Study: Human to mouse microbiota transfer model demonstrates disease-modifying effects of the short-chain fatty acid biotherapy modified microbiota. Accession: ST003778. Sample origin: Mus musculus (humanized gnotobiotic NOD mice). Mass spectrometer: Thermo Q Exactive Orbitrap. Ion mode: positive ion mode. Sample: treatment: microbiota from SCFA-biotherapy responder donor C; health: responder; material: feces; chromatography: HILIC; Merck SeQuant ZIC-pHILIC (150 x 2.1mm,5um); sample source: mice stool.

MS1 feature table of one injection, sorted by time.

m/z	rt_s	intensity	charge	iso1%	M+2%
478.240	472	1.6e6	-	-	-
305.150	472	1.4e6	-	-	-
269.162	472	1.1e6	-	-	-
400.160	472	1.0e6	-	-	-
233.103	473	3.4e6	-	-	-
352.170	473	2.0e6	-	-	-
210.088	473	1.9e6	-	-	-
297.109	473	1.5e6	-	-	-
335.125	473	1.3e6	-	-	-
227.092	473	1.2e6	-	-	-
333.157	474	4.4e6	-	-	-
234.088	474	3.1e6	-	-	-
151.062	474	3.1e6	-	-	-
276.123	474	2.0e6	-	-	-
338.123	474	1.9e6	-	-	-
235.061	474	1.5e6	-	-	-
435.178	474	1.5e6	-	-	-
375.175	474	1.3e6	-	-	-
285.095	474	1.1e6	-	-	-
110.060	474	1.0e6	-	-	-
318.117	474	1.0e6	-	-	-
190.087	475	1.9e6	-	-	-
263.113	475	1.9e6	-	-	-
201.124	475	1.6e6	-	-	-
268.155	475	1.4e6	-	-	-
223.145	475	1.1e6	-	-	-
293.063	476	4.3e6	-	-	-
198.088	476	4.3e6	-	-	-
300.143	476	3.9e6	-	-	-
120.056	476	3.7e6	-	-	-
346.150	476	3.0e6	-	-	-
362.124	476	2.4e6	-	-	-
173.093	476	2.2e6	-	-	-
397.113	476	2.1e6	-	-	-
209.103	476	1.3e6	-	-	-
274.107	476	1.2e6	-	-	-
343.154	476	1.1e6	-	-	-
202.108	477	5.9e6	-	-	-
301.086	477	3.8e6	-	-	-
245.103	477	3.0e6	-	-	-
180.102	477	1.6e6	-	-	-
339.192	477	1.5e6	-	-	-
196.062	477	1.5e6	-	-	-
234.043	477	1.4e6	-	-	-
154.098	477	1.2e6	-	-	-
223.061	477	1.1e6	-	-	-
484.122	477	1.0e6	-	-	-
237.098	478	2.8e6	-	-	-
556.156	478	1.2e6	-	-	-
286.108	478	1.1e6	-	-	-
253.119	478	5.9e6	-	-	-
208.100	478	5.4e6	-	-	-
276.108	478	4.0e6	-	-	-
322.128	478	2.9e6	-	-	-
227.128	478	1.4e6	-	-	-
394.198	478	1.1e6	-	-	-
210.077	479	4.7e6	-	-	-
128.071	479	4.7e6	-	-	-
265.118	479	3.4e6	-	-	-
220.108	479	2.1e6	-	-	-
322.213	479	2.0e6	-	-	-
399.188	479	2.0e6	-	-	-
359.181	479	1.5e6	-	-	-
134.081	479	1.5e6	-	-	-
327.102	479	1.3e6	-	-	-
233.092	479	1.1e6	-	-	-
338.172	479	1.0e6	-	-	-
189.088	480	5.8e6	-	-	-
238.144	480	4.8e6	-	-	-
194.118	480	3.9e6	-	-	-
268.104	480	3.2e6	-	-	-
207.075	480	2.6e6	-	-	-
280.140	480	2.1e6	-	-	-
261.145	480	1.9e6	-	-	-
270.110	480	1.3e6	-	-	-
279.108	480	1.3e6	-	-	-
96.045	480	1.2e6	-	-	-
360.192	480	1.2e6	-	-	-
411.177	480	1.0e6	-	-	-
224.059	481	5.2e6	-	-	-
115.050	481	2.0e6	-	-	-
221.104	481	1.0e6	-	-	-
318.098	482	4.3e6	1	26	-
342.118	482	2.2e6	-	-	-
330.101	482	2.2e6	-	-	-
217.071	482	1.8e6	-	-	-
167.082	482	1.6e6	-	-	-
205.098	482	1.5e6	-	-	-
154.061	482	1.3e6	-	-	-
132.045	482	1.2e6	-	-	-
336.120	483	1.5e6	-	-	-
318.155	483	1.5e6	-	-	-
374.144	483	1.2e6	-	-	-
118.065	483	1.1e6	-	-	-
214.071	484	3.5e6	-	-	-
282.110	484	2.1e6	-	-	-
236.128	484	2.1e6	-	-	-
148.097	484	1.5e6	-	-	-
831.197	484	1.3e6	-	-	-
128.050	485	3.2e6	-	-	-
211.119	485	2.0e6	-	-	-
294.119	485	1.5e6	-	-	-
405.106	485	1.5e6	-	-	-
303.228	485	1.2e6	-	-	-
240.144	485	1.1e6	-	-	-
366.118	485	1.1e6	-	-	-
400.160	485	1.1e6	-	-	-
195.124	485	1.1e6	-	-	-
349.140	486	1.4e6	-	-	-
326.160	486	1.4e6	-	-	-
192.035	486	1.3e6	-	-	-
164.107	487	2.8e6	-	-	-
629.278	487	2.0e6	-	-	-
248.103	488	2.4e6	-	-	-
341.135	488	1.5e6	-	-	-
191.111	488	1.4e6	-	-	-
365.135	488	1.3e6	-	-	-
229.091	488	1.3e6	-	-	-
317.170	488	1.2e6	-	-	-
217.108	488	1.2e6	-	-	-
244.082	488	1.1e6	-	-	-
302.173	488	1.1e6	-	-	-
386.144	488	1.1e6	-	-	-
263.102	488	1.1e6	-	-	-
344.170	488	1.0e6	-	-	-
228.124	488	5.9e6	-	-	-
150.092	488	4.7e6	-	-	-
169.076	488	1.2e6	-	-	-
228.135	489	4.2e6	-	-	-
304.165	489	3.8e6	-	-	-
244.138	489	2.5e6	-	-	-
306.155	489	1.6e6	-	-	-
335.124	489	1.5e6	-	-	-
578.330	489	1.5e6	-	-	-
227.075	489	1.3e6	-	-	-
364.139	489	1.2e6	-	-	-
377.146	490	4.5e6	-	-	-
130.087	490	1.7e6	-	-	-
357.166	490	1.6e6	-	-	-
286.311	490	1.4e6	-	-	-
409.171	490	1.1e6	-	-	-
187.072	490	1.1e6	-	-	-
346.177	491	2.8e6	-	-	-
260.078	491	2.7e6	-	-	-
257.102	491	2.6e6	-	-	-
378.118	491	1.2e6	-	-	-
228.098	492	3.4e6	-	-	-
157.086	492	1.5e6	-	-	-
309.097	492	1.3e6	-	-	-
314.141	492	1.3e6	-	-	-
313.119	493	4.5e6	-	-	-
219.134	493	2.9e6	-	-	-
254.114	493	2.1e6	-	-	-
335.173	493	1.7e6	-	-	-
259.075	494	3.0e6	-	-	-
344.133	494	2.4e6	-	-	-
301.176	494	2.1e6	-	-	-
264.086	494	1.9e6	-	-	-
267.098	494	1.8e6	-	-	-
220.098	494	1.5e6	-	-	-
243.107	494	1.2e6	-	-	-
250.129	494	1.1e6	-	-	-
133.097	495	4.7e6	-	-	-
133.032	495	3.1e6	-	-	-
351.155	495	2.4e6	-	-	-
171.085	495	1.7e6	-	-	-
141.114	495	1.2e6	-	-	-
159.066	495	1.1e6	-	-	-
402.152	495	1.0e6	-	-	-
441.187	496	3.5e6	-	-	-
421.245	496	1.2e6	-	-	-
337.177	496	1.2e6	-	-	-
252.109	497	4.1e6	-	-	-
328.138	497	3.0e6	-	-	-
356.134	497	1.5e6	-	-	-
247.108	497	1.3e6	-	-	-
416.155	497	1.2e6	-	-	-
176.092	498	5.4e6	-	-	-
224.140	498	5.1e6	-	-	-
322.177	498	3.8e6	-	-	-
112.076	498	2.2e6	-	-	-
264.145	498	1.7e6	-	-	-
331.166	498	1.0e6	-	-	-
232.082	498	1.0e6	-	-	-
300.106	498	2.3e6	-	-	-
295.151	498	1.4e6	-	-	-
354.215	499	2.1e6	-	-	-
375.174	499	2.0e6	-	-	-
317.138	499	1.9e6	-	-	-
273.109	499	1.7e6	-	-	-
353.203	499	1.4e6	-	-	-
255.107	499	1.3e6	-	-	-
371.197	499	1.3e6	-	-	-
245.150	499	1.1e6	-	-	-
399.179	499	1.1e6	-	-	-
176.056	499	1.0e6	-	-	-
200.104	500	2.8e6	-	-	-
306.119	500	2.3e6	-	-	-
258.080	500	1.7e6	-	-	-
222.098	500	1.6e6	-	-	-
204.067	500	1.2e6	-	-	-
397.171	500	1.1e6	-	-	-
282.133	501	4.1e6	-	-	-
380.195	501	2.3e6	-	-	-
218.093	501	2.0e6	-	-	-
178.074	501	1.1e6	-	-	-
182.118	502	3.2e6	-	-	-
319.202	502	1.5e6	-	-	-
373.234	502	1.2e6	-	-	-
598.177	502	1.2e6	-	-	-
260.161	503	2.5e6	-	-	-
263.140	503	2.1e6	-	-	-
801.187	503	1.4e6	-	-	-
274.092	503	1.4e6	-	-	-
274.188	503	1.1e6	-	-	-
226.083	504	1.8e6	-	-	-
274.141	504	1.2e6	-	-	-
276.145	505	3.1e6	-	-	-
408.214	505	1.4e6	-	-	-
307.202	505	1.3e6	-	-	-
178.107	506	3.7e6	-	-	-
209.056	506	2.2e6	-	-	-
336.157	506	1.9e6	-	-	-
246.145	506	1.8e6	-	-	-
143.082	506	1.4e6	-	-	-
187.061	506	1.4e6	-	-	-
100.076	506	1.1e6	-	-	-
332.198	506	1.1e6	-	-	-
194.093	506	1.1e6	-	-	-
342.171	507	2.3e6	-	-	-
433.134	507	1.1e6	-	-	-
201.076	507	1.1e6	-	-	-
361.286	507	1.0e6	-	-	-
169.061	508	2.4e6	-	-	-
283.080	508	1.5e6	-	-	-
319.150	508	1.4e6	-	-	-
284.112	508	4.0e6	-	-	-
152.035	508	2.4e6	-	-	-
238.083	508	2.0e6	-	-	-
154.087	508	1.1e6	-	-	-
243.098	508	1.1e6	-	-	-
292.118	509	2.8e6	-	-	-
252.099	509	2.0e6	-	-	-
315.154	509	2.0e6	-	-	-
388.160	509	1.8e6	-	-	-
402.118	509	1.4e6	-	-	-
144.982	509	1.2e6	-	-	-
206.049	511	1.4e6	-	-	-
345.166	511	1.1e6	-	-	-
406.171	511	1.1e6	-	-	-
184.097	512	4.0e6	-	-	-
586.177	512	2.7e6	-	-	-
304.119	512	1.5e6	-	-	-
290.137	512	1.1e6	-	-	-
257.086	512	1.0e6	-	-	-
381.166	513	1.4e6	-	-	-
371.146	513	1.0e6	-	-	-
289.118	514	3.3e6	-	-	-
395.203	514	2.5e6	-	-	-
209.129	514	1.2e6	-	-	-
250.094	515	3.3e6	-	-	-
268.130	515	3.0e6	-	-	-
166.050	515	1.6e6	-	-	-
397.171	515	1.3e6	-	-	-
118.087	515	1.3e6	-	-	-
196.061	515	1.2e6	-	-	-
243.107	515	1.1e6	-	-	-
232.108	516	1.9e6	-	-	-
235.102	516	1.6e6	-	-	-
309.108	516	1.6e6	-	-	-
287.160	517	2.3e6	-	-	-
367.151	517	1.3e6	-	-	-
306.134	517	1.1e6	-	-	-
374.144	517	1.1e6	-	-	-
231.106	518	3.7e6	-	-	-
338.184	518	2.8e6	-	-	-
237.124	518	2.8e6	-	-	-
350.124	518	1.2e6	-	-	-
309.181	518	1.0e6	-	-	-
259.076	518	1.0e6	-	-	-
320.134	518	2.7e6	-	-	-
376.197	518	1.9e6	-	-	-
334.150	518	1.7e6	-	-	-
337.153	518	1.6e6	-	-	-
465.190	518	1.4e6	-	-	-
195.077	518	1.4e6	-	-	-
117.074	518	1.1e6	-	-	-
301.139	519	3.0e6	-	-	-
284.162	519	1.3e6	-	-	-
170.093	520	3.5e6	-	-	-
268.105	520	1.7e6	-	-	-
172.109	520	1.5e6	-	-	-
317.135	520	1.3e6	-	-	-
179.082	521	2.5e6	-	-	-
196.109	521	2.3e6	-	-	-
188.038	522	5.4e6	-	-	-
184.061	522	4.0e6	-	-	-
161.137	522	3.9e6	-	-	-
302.123	522	3.5e6	-	-	-
289.093	522	3.1e6	-	-	-
218.049	522	1.9e6	-	-	-
298.148	522	1.6e6	-	-	-
259.202	522	1.5e6	-	-	-
197.129	522	1.5e6	-	-	-
305.150	522	1.1e6	-	-	-
129.055	522	1.1e6	-	-	-
327.171	522	1.1e6	-	-	-
164.092	523	5.0e6	-	-	-
158.093	523	2.8e6	-	-	-
98.060	523	2.7e6	-	-	-
197.065	523	1.7e6	-	-	-
251.139	523	1.2e6	-	-	-
369.142	523	1.2e6	-	-	-
293.150	523	1.0e6	-	-	-
367.107	524	1.0e6	-	-	-
216.098	525	2.2e6	-	-	-
448.219	525	1.9e6	-	-	-
399.187	525	1.2e6	-	-	-
266.187	525	1.1e6	-	-	-
175.083	526	5.7e6	-	-	-
284.149	526	5.3e6	-	-	-
199.108	526	4.9e6	-	-	-
450.227	526	1.2e6	-	-	-
280.155	526	1.1e6	-	-	-
126.092	527	2.4e6	-	-	-
281.077	527	1.6e6	-	-	-
268.093	527	1.6e6	-	-	-
313.153	527	1.4e6	-	-	-
191.082	527	1.2e6	-	-	-
362.180	527	1.2e6	-	-	-
250.072	527	1.1e6	-	-	-
455.117	528	2.5e6	-	-	-
203.056	528	2.3e6	-	-	-
224.112	528	2.1e6	-	-	-
335.160	528	1.1e6	-	-	-
130.087	528	1.1e6	-	-	-
382.113	528	2.6e6	-	-	-
322.146	528	1.2e6	-	-	-
276.087	528	1.1e6	-	-	-
280.129	529	3.1e6	-	-	-
215.139	529	2.8e6	-	-	-
215.092	529	2.4e6	-	-	-
358.149	529	1.4e6	-	-	-
227.112	530	1.5e6	-	-	-
334.177	530	1.4e6	-	-	-
465.272	530	1.2e6	-	-	-
310.091	530	1.0e6	-	-	-
231.124	531	2.0e6	-	-	-
435.235	531	1.9e6	-	-	-
204.044	531	1.5e6	-	-	-
344.199	531	1.5e6	-	-	-
407.192	531	1.3e6	-	-	-
298.141	532	1.7e6	-	-	-
360.129	532	1.3e6	-	-	-
283.165	532	1.0e6	-	-	-
313.090	533	1.5e6	-	-	-
343.151	534	2.6e6	-	-	-
244.099	534	2.0e6	-	-	-
229.143	534	1.7e6	-	-	-
192.078	534	1.2e6	-	-	-
441.188	534	1.1e6	-	-	-
286.092	534	1.1e6	-	-	-
207.077	534	1.1e6	-	-	-
254.124	535	2.5e6	-	-	-
279.095	535	1.5e6	-	-	-
136.076	535	1.4e6	-	-	-
208.097	536	5.9e6	-	-	-
204.087	536	5.4e6	-	-	-
318.155	536	1.2e6	-	-	-
433.201	536	1.2e6	-	-	-
331.129	537	1.5e6	-	-	-
341.184	537	1.4e6	-	-	-
330.182	537	1.1e6	-	-	-
238.094	537	1.8e6	-	-	-
440.177	537	1.4e6	-	-	-
324.205	537	1.2e6	-	-	-
701.494	537	1.2e6	-	-	-
224.129	538	2.8e6	-	-	-
292.191	538	1.7e6	-	-	-
266.124	538	1.6e6	-	-	-
171.095	539	1.9e6	-	-	-
318.098	539	1.6e6	-	-	-
259.081	539	1.6e6	-	-	-
333.145	539	1.4e6	-	-	-
257.102	539	1.3e6	-	-	-
378.171	539	1.3e6	-	-	-
394.198	539	1.1e6	-	-	-
295.128	540	3.8e6	-	-	-
432.198	540	2.7e6	-	-	-
277.118	540	2.4e6	-	-	-
268.082	540	1.7e6	-	-	-
195.113	540	1.5e6	-	-	-
243.118	540	1.5e6	-	-	-
328.154	540	1.4e6	-	-	-
181.072	540	1.2e6	-	-	-
316.138	541	2.3e6	-	-	-
118.050	541	1.2e6	-	-	-
191.082	543	1.6e6	-	-	-
337.176	543	1.5e6	-	-	-
161.092	543	1.3e6	-	-	-
